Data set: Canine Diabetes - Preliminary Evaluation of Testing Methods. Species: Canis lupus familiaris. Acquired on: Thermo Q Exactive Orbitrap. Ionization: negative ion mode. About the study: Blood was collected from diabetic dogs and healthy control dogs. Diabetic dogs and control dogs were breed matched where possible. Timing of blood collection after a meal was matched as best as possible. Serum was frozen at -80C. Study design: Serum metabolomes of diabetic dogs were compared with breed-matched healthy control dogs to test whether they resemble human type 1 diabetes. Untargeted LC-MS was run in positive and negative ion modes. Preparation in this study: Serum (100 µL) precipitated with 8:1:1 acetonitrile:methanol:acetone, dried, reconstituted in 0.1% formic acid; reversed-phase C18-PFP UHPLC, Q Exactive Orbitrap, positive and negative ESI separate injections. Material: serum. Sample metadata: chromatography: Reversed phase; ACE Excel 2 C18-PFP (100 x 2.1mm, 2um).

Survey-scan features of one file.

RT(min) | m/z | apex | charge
13.54 | 345.132 | 8.1e4 | -
13.55 | 688.261 | 1.3e5 | 1
13.55 | 297.243 | 1.2e5 | -
13.55 | 147.927 | 1.0e5 | 1
13.55 | 103.937 | 3.7e4 | -
13.56 | 480.304 | 3.6e5 | 1
13.56 | 598.291 | 8.7e4 | 1
13.56 | 148.052 | 5.4e4 | -
13.56 | 123.902 | 5.4e4 | -
13.56 | 171.932 | 5.3e4 | -
13.56 | 203.939 | 4.7e4 | -
13.56 | 85.946 | 4.6e4 | -
13.56 | 640.252 | 4.6e4 | 1
13.56 | 205.937 | 4.1e4 | -
13.56 | 127.942 | 3.3e4 | -
13.56 | 159.067 | 3.2e4 | -
13.58 | 269.131 | 1.3e5 | -
13.58 | 614.346 | 1.1e5 | -
13.58 | 676.306 | 8.6e4 | -
13.58 | 680.249 | 8.5e4 | 1
13.58 | 557.322 | 5.7e4 | 1
13.58 | 610.267 | 5.6e4 | 1
13.58 | 686.262 | 4.0e4 | -
13.59 | 528.310 | 1.8e5 | -
13.59 | 295.228 | 1.2e5 | -
13.59 | 638.278 | 7.4e4 | 1
13.59 | 556.317 | 5.8e4 | -
13.61 | 215.033 | 4.5e4 | -
13.63 | 546.281 | 8.6e4 | -
13.63 | 353.200 | 8.0e4 | 1
13.63 | 578.219 | 7.3e4 | 1
13.65 | 242.943 | 4.9e4 | -
13.66 | 146.966 | 6.7e4 | -
13.66 | 197.963 | 3.4e4 | -
13.67 | 259.036 | 3.8e4 | -
13.69 | 99.925 | 2.3e5 | -
13.69 | 616.362 | 1.6e5 | 1
13.69 | 365.230 | 6.4e4 | -
13.69 | 313.239 | 5.7e4 | -
13.69 | 584.357 | 3.9e4 | -
13.70 | 397.226 | 3.9e4 | 1
13.73 | 528.309 | 1.9e5 | 1
13.74 | 556.317 | 4.3e5 | 1
13.74 | 506.320 | 1.5e5 | 1
13.74 | 714.276 | 9.0e4 | 1
13.74 | 624.304 | 6.2e4 | 1
13.74 | 636.282 | 4.5e4 | -
13.76 | 92.007 | 1.9e5 | -
13.76 | 706.264 | 8.2e4 | 1
13.76 | 702.321 | 5.7e4 | 1
13.77 | 222.077 | 6.2e4 | -
13.77 | 271.228 | 4.4e4 | -
13.78 | 526.351 | 1.3e5 | 1
13.81 | 465.304 | 3.9e4 | -
13.83 | 116.962 | 1.0e5 | -
13.83 | 258.915 | 5.3e4 | -
13.83 | 684.349 | 3.3e4 | -
13.84 | 231.931 | 3.1e5 | 1
13.84 | 457.236 | 5.7e4 | 1
13.84 | 592.362 | 4.0e4 | -
13.84 | 421.226 | 3.2e4 | -
13.85 | 608.360 | 7.8e4 | -
13.87 | 116.795 | 4.8e4 | -
13.88 | 504.309 | 3.8e4 | -
13.90 | 260.916 | 1.5e5 | -
13.90 | 313.238 | 1.2e5 | -
13.90 | 433.236 | 7.5e4 | -
13.90 | 297.243 | 7.4e4 | -
13.90 | 119.947 | 6.7e4 | -
13.90 | 116.799 | 4.2e4 | -
13.90 | 299.919 | 4.2e4 | -
13.90 | 166.040 | 3.8e4 | -
13.90 | 167.038 | 3.6e4 | -
13.90 | 433.103 | 3.5e4 | -
13.91 | 187.942 | 8.4e4 | -
13.91 | 243.196 | 5.1e4 | -
13.92 | 112.999 | 1.2e5 | -
13.92 | 387.215 | 7.4e4 | -
13.95 | 466.292 | 1.1e5 | -
13.95 | 271.228 | 4.2e4 | -
13.96 | 552.367 | 1.6e5 | 1
13.98 | 99.925 | 2.5e5 | -
13.99 | 262.911 | 6.0e4 | -
14.01 | 592.362 | 2.1e5 | 1
14.01 | 291.160 | 5.5e4 | -
14.02 | 184.897 | 4.9e4 | -
14.02 | 749.572 | 3.7e4 | -
14.03 | 362.875 | 7.0e4 | 1
14.03 | 182.900 | 6.6e4 | -
14.03 | 252.903 | 6.5e4 | -
14.03 | 197.963 | 3.4e4 | -
14.05 | 99.925 | 2.5e5 | -
14.05 | 162.049 | 5.0e4 | -
14.06 | 145.942 | 1.1e5 | -
14.06 | 92.929 | 4.3e4 | -
14.07 | 96.969 | 7.6e4 | -
14.09 | 626.276 | 1.1e5 | 1
14.09 | 622.334 | 6.7e4 | 1
14.09 | 544.318 | 5.0e4 | -
14.12 | 107.044 | 7.2e4 | -
